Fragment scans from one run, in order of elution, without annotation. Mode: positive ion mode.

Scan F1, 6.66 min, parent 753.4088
<15%: 633.364, 133.092, 694.394, 513.321, 573.339, 634.353, 691.396, 453.300, 631.326, 571.365, 325.271, 572.693, 695.404
15-50%: 751.433, 750.470, 749.463, 693.379
>50%: 753.405

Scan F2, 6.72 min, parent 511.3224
<15%: 257.242, 89.058, 509.259, 500.317, 228.207, 509.349, 133.092, 201.933, 315.284, 500.840, 166.116, 131.071, 298.174, 508.326
15-50%: 256.239
>50%: 511.318, 255.233, 227.202

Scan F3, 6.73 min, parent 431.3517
<15%: 413.343, 177.093, 221.130, 111.113, 123.082, 175.113, 313.254, 429.252, 263.239, 121.062, 173.090, 95.086, 165.092, 137.099, 295.262, 389.210
>50%: 431.355, 151.077

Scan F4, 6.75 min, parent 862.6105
<15%: 133.087, 89.058, 177.113, 845.572, 859.562, 257.237, 299.260, 846.579, 134.085, 131.065, 159.122, 639.354, 265.166, 117.091, 203.122
15-50%: 862.612, 256.237
>50%: 255.233

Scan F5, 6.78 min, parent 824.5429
<15%: 255.232, 256.237, 820.591
>50%: 824.543

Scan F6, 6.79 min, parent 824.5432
<15%: 820.584, 595.332, 256.236, 255.230
>50%: 824.543

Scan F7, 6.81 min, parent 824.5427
<15%: 255.234, 820.587, 256.233, 595.337, 821.598
>50%: 824.543

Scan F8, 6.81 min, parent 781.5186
<15%: 781.521
>50%: 779.513

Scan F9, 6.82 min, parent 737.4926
<15%: 737.494, 507.276
>50%: 735.487

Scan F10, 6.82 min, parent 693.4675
<15%: 693.467, 463.252
>50%: 691.460

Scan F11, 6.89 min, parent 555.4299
<15%: 555.431, 538.403, 133.086, 89.059, 257.238, 539.413, 331.173, 177.112
15-50%: 537.402, 256.235
>50%: 255.232

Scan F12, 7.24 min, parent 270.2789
<15%: 228.232, 83.086, 172.107, 113.134, 198.187
>50%: 270.281

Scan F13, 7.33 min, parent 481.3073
<15%: 89.060, 177.111, 239.240, 133.092, 199.128, 283.180, 240.240, 81.069, 111.119, 293.062, 353.216, 97.096, 123.120, 121.097, 479.186
15-50%: 284.267
>50%: 481.310, 283.265

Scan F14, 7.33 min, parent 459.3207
<15%: 175.096, 239.243, 243.153, 268.187, 80.950, 89.059, 391.203, 285.269, 361.193, 171.134, 199.127, 263.145, 368.225, 168.107
15-50%: 133.087, 177.113, 284.268
>50%: 283.266

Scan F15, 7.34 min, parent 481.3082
<15%: 284.265, 89.060, 479.335, 177.114, 133.088, 210.118, 171.137, 199.175, 362.230, 437.233, 479.754, 144.076, 109.100, 321.281, 406.000, 211.165
15-50%: 283.263
>50%: 481.309

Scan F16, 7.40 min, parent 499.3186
<15%: 117.094, 255.175, 497.269, 254.139, 302.992, 284.245, 283.257, 497.339, 345.036, 189.156, 323.288, 89.055, 205.195, 257.223, 384.330, 281.144, 345.247
>50%: 499.323

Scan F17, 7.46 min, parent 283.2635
<15%: 109.101, 242.285, 111.117, 83.084, 85.101, 195.125, 241.860, 239.236
>50%: 283.265

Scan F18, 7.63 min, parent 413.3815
<15%: 149.090, 111.117, 185.134, 395.335, 183.055, 257.967, 77.007, 191.109, 411.003, 173.127, 173.101, 272.207, 411.480, 151.077, 320.188, 397.316, 410.472
>50%: 411.311

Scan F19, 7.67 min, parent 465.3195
<15%: 163.078, 166.078, 254.147, 463.335, 428.355, 126.025, 227.208, 462.867, 421.347, 86.103, 166.099, 427.342, 425.349, 402.339
15-50%: 405.300, 89.060, 299.068
>50%: 465.315

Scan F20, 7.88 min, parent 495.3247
<15%: 312.295, 221.141, 177.112, 89.058, 90.064, 98.983, 267.270, 178.117, 493.359, 123.122, 445.692, 175.083, 315.766, 203.128, 270.118
15-50%: 133.087
>50%: 495.323, 311.294

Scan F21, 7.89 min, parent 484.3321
<15%: 81.070, 267.269, 89.061, 140.109, 115.110, 185.136, 351.894, 210.111, 482.369, 481.250, 114.133, 227.199, 166.089, 173.155, 477.197, 95.083
15-50%: 312.298
>50%: 311.294

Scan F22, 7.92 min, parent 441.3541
<15%: 439.221, 95.099, 325.090, 167.056, 439.367, 198.938, 438.463, 327.296, 137.129, 83.085, 311.293, 111.118, 149.130, 387.222, 81.070, 87.043
15-50%: 438.507
>50%: 441.353

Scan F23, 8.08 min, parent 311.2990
<15%: 309.315, 95.085, 178.136, 96.094, 240.168, 271.242, 235.153, 309.127, 121.102, 270.276, 153.161, 117.092, 116.106, 166.170, 275.271
>50%: 311.296

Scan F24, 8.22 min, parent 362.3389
<15%: 131.088, 135.118, 166.121, 277.103, 186.081, 338.800, 247.242, 277.140
>50%: 362.342

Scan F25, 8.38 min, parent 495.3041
15-50%: 89.056, 214.786, 245.147, 253.201, 381.904, 156.071, 165.076, 311.173, 433.327, 87.045, 170.122, 409.314, 493.240
>50%: 98.983, 492.544, 166.131, 145.099, 127.071

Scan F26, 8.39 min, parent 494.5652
<15%: 155.014, 111.083, 183.216, 160.122, 267.171, 119.094, 270.320, 412.100, 99.082, 257.150, 349.249, 351.029, 292.189, 292.310, 123.113, 438.161, 479.350
>50%: 494.570

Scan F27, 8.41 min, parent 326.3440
<15%: 285.298, 181.195, 283.152, 308.850, 99.080, 297.161, 189.140, 253.213
15-50%: 284.295
>50%: 326.342

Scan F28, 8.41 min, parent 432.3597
<15%: 164.084, 192.108, 173.101, 403.345, 93.915, 267.091, 213.004, 151.075, 151.018, 183.991, 237.177, 147.065, 154.052, 285.095, 311.094
15-50%: 191.110, 432.361
>50%: 98.985

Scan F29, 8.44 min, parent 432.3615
<15%: 151.075, 189.095, 116.994, 229.004, 414.354, 205.133, 215.140, 123.081, 191.045, 429.377, 213.011, 99.115, 153.087, 169.116
15-50%: 191.108, 164.083
>50%: 98.984, 432.356

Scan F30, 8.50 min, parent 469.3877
<15%: 467.536, 360.716, 229.212, 283.175, 341.277, 451.057, 255.207, 450.392, 370.205, 183.098, 467.264, 358.708, 189.159, 218.194, 331.265
15-50%: 466.537, 467.335
>50%: 469.390

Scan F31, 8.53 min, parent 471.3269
<15%: 133.088, 310.186, 362.216, 469.544, 429.234, 87.048, 177.105, 441.175, 469.242, 311.289, 384.720, 468.411, 468.531, 424.741, 455.299, 468.316
15-50%: 471.328
>50%: 469.388

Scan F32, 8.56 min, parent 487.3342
<15%: 417.278, 188.054, 432.277, 160.120, 83.079, 125.059, 255.141, 485.409, 201.128, 86.036, 148.119, 403.303
15-50%: 319.145, 263.081, 376.213, 431.230
>50%: 375.205, 431.264

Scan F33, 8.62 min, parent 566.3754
<15%: 115.081, 87.041, 287.164, 175.132, 133.087, 233.169, 563.256, 215.158, 255.230, 101.088
15-50%: 310.308, 227.202, 282.281, 117.088, 283.289, 563.372, 563.325
>50%: 566.374

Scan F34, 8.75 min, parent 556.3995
<15%: 553.337, 317.896, 552.259, 118.095, 87.042, 174.147, 363.785, 308.283, 525.264, 162.130, 273.183, 186.124
15-50%: 175.134, 117.091, 233.177, 81.029
>50%: 553.410, 554.417

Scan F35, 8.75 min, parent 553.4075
<15%: 550.620, 233.176, 551.638, 165.128, 159.997, 545.380, 175.134, 429.281, 99.972, 262.199, 551.406, 215.108, 221.158, 302.199, 186.123
15-50%: 282.279, 551.520
>50%: 553.413

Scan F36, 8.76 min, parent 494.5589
15-50%: 119.085, 417.813, 451.955, 491.268
>50%: 112.042, 474.375, 212.029, 255.242, 143.106, 138.982, 279.174, 477.439, 181.192, 171.015, 225.256, 415.248, 386.226, 492.546

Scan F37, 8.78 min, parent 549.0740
<15%: 115.076, 176.144, 157.119, 204.155, 282.281, 296.245, 381.290, 101.062, 100.077, 309.228, 429.984, 99.084, 546.494
15-50%: 233.175, 146.111, 108.087
>50%: 117.092, 175.132

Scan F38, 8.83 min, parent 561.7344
<15%: 175.131, 328.350, 87.045, 175.106, 444.320, 559.467, 184.081, 204.143
15-50%: 117.091, 273.185, 559.513, 99.083, 281.296, 186.123, 327.346
>50%: 282.280, 310.317, 559.380

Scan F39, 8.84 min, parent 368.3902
<15%: 256.265, 268.978, 355.076, 118.084, 209.184, 151.145, 265.147, 183.922, 349.306, 227.023, 199.164, 284.307, 299.056, 221.148, 228.239, 200.202, 185.200
>50%: 368.392

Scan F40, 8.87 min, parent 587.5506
<15%: 79.068, 144.101, 117.088, 108.086, 131.090, 338.230, 252.942, 115.079, 504.992, 323.224, 586.047, 151.110, 186.128, 567.127, 584.732
15-50%: 585.475, 87.042
>50%: 587.552

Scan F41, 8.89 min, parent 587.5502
<15%: 585.407, 117.089, 586.045, 175.134, 585.458, 185.120, 137.109, 207.044, 558.029, 87.043, 509.255, 90.060, 94.032, 309.942, 560.264, 248.860, 164.957
>50%: 587.552

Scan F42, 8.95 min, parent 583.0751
15-50%: 169.051, 274.182, 156.996, 128.068, 325.219, 404.271, 563.544, 234.179, 580.534
>50%: 117.093, 308.295, 233.176, 325.328, 282.276, 299.306, 175.131, 255.159, 380.252

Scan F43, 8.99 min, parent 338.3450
<15%: 304.304, 322.324, 303.275, 321.306, 138.004, 207.213, 114.128, 269.303, 117.091, 336.319, 254.247, 81.067, 167.996, 112.082, 138.139, 240.230
15-50%: 83.085
>50%: 338.344

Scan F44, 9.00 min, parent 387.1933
15-50%: 184.165, 341.785, 149.131, 299.058, 321.313, 329.998, 205.196, 311.181, 190.900, 339.345, 211.098, 239.065, 385.171
>50%: 385.270, 341.194, 223.058

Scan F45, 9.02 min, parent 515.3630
<15%: 512.512, 256.263, 435.358, 513.329, 387.752, 147.048, 168.917, 469.346, 175.135, 403.220, 133.097, 185.152, 299.068, 405.187, 284.302, 293.250
15-50%: 98.984
>50%: 515.357

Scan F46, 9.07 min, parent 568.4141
<15%: 283.285, 117.089, 175.134, 300.306, 233.174, 312.316, 328.342, 146.112, 87.044
15-50%: 566.570, 311.314, 327.338, 281.296, 309.325, 299.307
>50%: 565.567, 282.281, 310.311

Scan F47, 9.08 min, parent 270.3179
<15%: 254.262, 139.112, 85.102, 228.261, 227.139, 189.099
>50%: 270.316

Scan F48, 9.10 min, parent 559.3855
15-50%: 86.946, 391.924, 557.425, 137.106, 203.124, 198.993, 357.323, 557.460, 117.085, 282.278, 224.069, 277.221, 223.094
>50%: 557.337, 190.907, 124.085, 310.312, 511.511

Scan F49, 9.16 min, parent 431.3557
<15%: 349.835, 83.049, 413.347, 153.114, 429.364, 161.056, 429.188, 323.229, 359.032, 95.086, 132.024, 183.064, 265.101
15-50%: 431.351, 429.284, 167.072, 429.333
>50%: 98.984

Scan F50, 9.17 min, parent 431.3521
<15%: 191.079, 253.167, 149.099, 163.073, 299.244, 170.105, 235.125, 139.112, 165.057, 221.109
15-50%: 429.279, 167.065, 207.105, 429.371, 165.087, 179.068
>50%: 98.983, 431.355

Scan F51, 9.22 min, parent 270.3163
<15%: 129.068, 127.149, 153.120, 135.001, 91.053, 156.009
>50%: 270.313

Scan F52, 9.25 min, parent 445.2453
<15%: 149.026, 119.983, 341.191, 240.952, 277.069, 284.153, 175.132, 425.271, 426.283, 190.124, 307.197, 381.845, 151.032, 159.971
15-50%: 443.295, 443.333, 399.242
>50%: 445.244

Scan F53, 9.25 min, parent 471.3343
<15%: 107.069, 185.155, 468.417, 455.388, 469.545, 424.324, 468.262, 353.042, 308.070, 467.527, 468.532, 324.323
>50%: 471.330

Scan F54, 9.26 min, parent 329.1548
<15%: 283.155, 162.897, 287.312, 284.125, 121.104, 178.133, 282.275, 327.341, 327.259, 327.211
>50%: 329.158

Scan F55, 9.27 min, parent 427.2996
<15%: 90.977, 425.373, 117.095, 151.074, 162.027, 424.382, 211.243, 342.775, 381.301, 272.127, 382.884, 380.330, 385.743
>50%: 427.305

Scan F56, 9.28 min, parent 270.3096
>50%: 251.121, 80.947, 208.886, 254.220, 95.087, 99.078

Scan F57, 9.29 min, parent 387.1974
<15%: 341.201, 339.345, 385.300, 87.024, 340.794, 133.083, 119.091, 321.271, 223.067, 321.819, 281.043, 385.342, 225.040, 241.241, 342.200
15-50%: 385.258, 385.369
>50%: 387.195

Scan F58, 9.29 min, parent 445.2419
<15%: 149.021, 443.133, 177.074, 359.030, 413.237, 81.069, 97.100, 165.089, 176.037, 165.051, 308.197, 399.218, 282.892, 341.252, 358.187, 442.767
15-50%: 443.335
>50%: 445.240

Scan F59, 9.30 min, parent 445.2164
<15%: 81.069, 211.124, 281.982, 312.250, 111.121, 443.285, 137.059, 175.135, 389.333, 149.025, 179.103, 211.162, 225.042, 417.379, 143.099
15-50%: 399.235, 443.251
>50%: 443.335

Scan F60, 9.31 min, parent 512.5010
<15%: 495.500, 271.267, 242.250, 226.218, 256.273, 235.237, 496.513, 509.584, 200.199, 338.292, 417.408, 177.113, 265.277
15-50%: 270.280, 288.289, 510.406
>50%: 512.507, 494.488

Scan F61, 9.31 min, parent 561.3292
<15%: 515.305, 402.233, 546.831, 558.372, 558.533, 160.200, 440.266, 279.273, 271.305, 157.129, 459.260, 190.904, 516.321
15-50%: 310.311, 282.280, 559.531
>50%: 561.325, 559.381

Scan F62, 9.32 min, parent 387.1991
<15%: 256.235, 198.182, 296.189, 343.205, 173.111, 232.216, 337.207, 190.860, 98.982, 111.080, 322.323, 304.307
15-50%: 385.283, 341.192
>50%: 387.197

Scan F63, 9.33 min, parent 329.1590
<15%: 86.063, 98.974, 327.263, 282.822, 283.131, 327.319, 223.142, 235.907
>50%: 329.156

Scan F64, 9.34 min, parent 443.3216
15-50%: 342.201, 84.083, 133.104, 271.145, 270.119, 440.224, 137.098, 209.010, 375.055, 440.511
>50%: 87.046, 441.321, 399.235, 107.087, 229.094, 440.446, 137.134, 427.362

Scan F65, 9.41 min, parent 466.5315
<15%: 464.449, 283.183, 300.071, 286.041, 209.226, 133.088, 135.118, 227.194, 457.318, 163.142, 464.278, 301.060, 98.983, 183.211, 464.337, 85.101, 407.341
>50%: 466.536

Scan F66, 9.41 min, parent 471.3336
<15%: 159.120, 307.050, 292.988, 172.995, 468.813, 468.345, 469.421, 81.038, 133.098, 184.889, 245.001, 469.291, 191.110, 221.080, 427.267, 435.233, 469.332
>50%: 471.332

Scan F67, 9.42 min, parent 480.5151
<15%: 98.983, 284.281, 165.096, 239.146, 99.989, 117.119, 421.237, 173.045, 255.823, 463.406, 314.997, 177.164, 177.114, 197.077, 464.487, 282.279, 379.193
>50%: 480.508

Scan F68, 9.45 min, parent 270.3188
15-50%: 210.188, 251.138, 85.100
>50%: 242.251, 254.115, 240.229

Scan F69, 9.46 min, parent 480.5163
<15%: 181.086, 311.134, 117.000, 98.989, 478.257, 87.043, 228.236, 285.282, 215.033, 258.928, 478.975, 116.106, 419.244, 267.176, 309.126, 392.804
15-50%: 256.263
>50%: 480.517

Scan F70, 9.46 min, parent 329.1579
<15%: 283.151, 160.907, 310.313, 211.054, 225.115, 123.079, 150.141, 235.906, 237.167, 270.955, 327.196, 162.909, 198.155, 327.235
>50%: 329.154

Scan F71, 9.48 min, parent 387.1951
15-50%: 341.189, 222.237, 189.127, 385.212, 299.067, 353.139, 96.075, 385.296, 140.094, 325.192, 364.234, 385.352, 339.350, 184.891, 343.191, 294.185, 356.309
>50%: 385.255

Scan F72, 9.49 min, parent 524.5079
<15%: 161.099, 282.270, 133.085, 264.242, 488.479, 507.495, 219.146, 283.272, 150.022, 208.914, 227.201, 521.308
15-50%: 264.270, 506.498, 265.271, 509.409
>50%: 522.599, 190.903

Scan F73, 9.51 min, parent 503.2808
<15%: 501.387, 501.338, 475.277, 451.333, 500.373, 87.056, 296.163, 437.145, 334.137, 230.100, 278.824, 501.199, 385.423, 500.525, 278.075, 284.820
15-50%: 457.275
>50%: 503.283

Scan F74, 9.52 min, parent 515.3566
<15%: 513.345, 512.519, 190.901, 476.451, 85.100, 503.127, 399.231, 427.253, 98.983, 275.197, 174.079, 206.913, 513.199, 135.006, 266.292, 277.151, 455.222
>50%: 515.358

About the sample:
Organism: Homo sapiens
Mass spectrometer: maXis impact HD
Sample: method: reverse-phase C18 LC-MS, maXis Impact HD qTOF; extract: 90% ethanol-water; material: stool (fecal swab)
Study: American Gut Phase 1 - Metabolomics
